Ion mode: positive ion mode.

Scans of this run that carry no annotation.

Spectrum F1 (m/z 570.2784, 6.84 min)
<masses>90.9768 124.9377 142.9483 172.0049 242.0002 248.1575 288.9218 430.7368 465.2361 466.2385 483.2451 570.2791</masses>
<heights>4 24 5 3 3 3 4 3 100 12 57 5</heights>

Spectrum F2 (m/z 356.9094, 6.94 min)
<masses>90.9767 158.9652 220.9348 220.9551 288.9222</masses>
<heights>100 2 57 3 23</heights>

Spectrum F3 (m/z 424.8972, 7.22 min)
<masses>89.0600 90.9768 113.0000 169.0268 220.9349 288.9219 313.2750 356.3264</masses>
<heights>2 100 2 8 60 30 2 2</heights>

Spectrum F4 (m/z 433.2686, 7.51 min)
<masses>78.8832 80.9481 86.0969 90.9768 209.8124 339.2869 384.2811 433.2653</masses>
<heights>7 8 8 38 6 10 8 100</heights>

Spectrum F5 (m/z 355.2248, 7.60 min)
<masses>64.9340 82.9451 90.9767 101.0055 103.0754 214.8716 241.7901 308.8995 309.9017 331.9185 355.2253</masses>
<heights>2 3 10 2 13 2 2 17 3 3 100</heights>

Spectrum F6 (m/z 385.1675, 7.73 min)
<masses>131.0002 140.9847 143.0005 153.9922 155.0004 157.0159 167.0004 169.0161 170.9951 174.9901 177.0208 181.0161 183.0321 185.0108 186.9904 189.0060 190.9993 191.0368 195.0315 197.0106 205.0148 207.0319 209.0107 211.0270 215.0205 223.0266 235.0265 385.1696</masses>
<heights>22 55 27 14 33 20 36 31 23 46 22 20 19 21 22 100 23 19 13 13 20 15 29 29 23 17 11 17</heights>

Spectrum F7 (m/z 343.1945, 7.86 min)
<masses>54.0189 56.9653 89.0596 105.0338 140.0684 155.9101 155.9228 163.0755 343.1921</masses>
<heights>2 3 2 3 5 2 2 13 100</heights>

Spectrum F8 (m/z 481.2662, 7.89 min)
<masses>62.9822 124.9376 146.9193 156.9641 312.0076 400.1777 449.2401 481.2662</masses>
<heights>36 9 4 29 4 4 79 100</heights>

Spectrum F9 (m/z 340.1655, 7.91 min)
<masses>132.9958 142.9801 155.0167 156.9959 159.0116 167.0168 169.0323 171.0112 172.9904 173.0278 176.9858 185.0268 187.0063 191.0010 192.0034 192.9992 201.0223 203.0017 205.0164 213.0216 217.0168 219.0335 227.0383 228.0417 241.0545 242.0553 255.0689 340.1653</masses>
<heights>14 6 7 9 23 7 16 9 18 16 45 17 30 100 18 6 15 7 37 15 6 6 31 8 9 7 6 22</heights>

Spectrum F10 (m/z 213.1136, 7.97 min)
<masses>88.0759 149.9412 149.9777 213.1136</masses>
<heights>27 7 4 100</heights>

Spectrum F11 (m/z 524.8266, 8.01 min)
<masses>64.9778 90.9768 127.1646 184.8890 206.1757 252.8765 320.8626 343.4019 373.3437 484.8072</masses>
<heights>7 21 5 100 7 84 27 5 5 6</heights>

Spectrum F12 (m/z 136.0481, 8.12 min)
<masses>50.0531 71.0295 75.0578 91.0542 95.0602 109.0761 136.0486</masses>
<heights>20 50 24 46 47 52 100</heights>

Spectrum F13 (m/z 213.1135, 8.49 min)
<masses>88.0758 149.9399 213.1136</masses>
<heights>22 6 100</heights>

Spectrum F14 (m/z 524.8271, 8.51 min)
<masses>142.8826 184.8892 252.8762 320.8640</masses>
<heights>4 100 88 33</heights>

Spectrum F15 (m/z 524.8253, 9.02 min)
<masses>65.9035 110.8737 130.9939 162.1846 184.8891 231.1848 252.8770 295.2153 320.8636</masses>
<heights>4 4 4 4 100 6 70 5 33</heights>

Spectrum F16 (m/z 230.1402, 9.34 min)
<masses>58.0539 118.9489 120.9650 121.9725 136.9598 143.9808 147.9521 148.0870 165.9623 172.7955 184.8890 188.9789 212.1288 222.1412 230.1403</masses>
<heights>3 7 9 29 6 7 4 20 43 4 31 4 4 4 100</heights>

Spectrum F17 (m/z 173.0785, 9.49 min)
<masses>86.0965 100.1121 120.1629 130.0613 173.0786</masses>
<heights>40 10 7 43 100</heights>
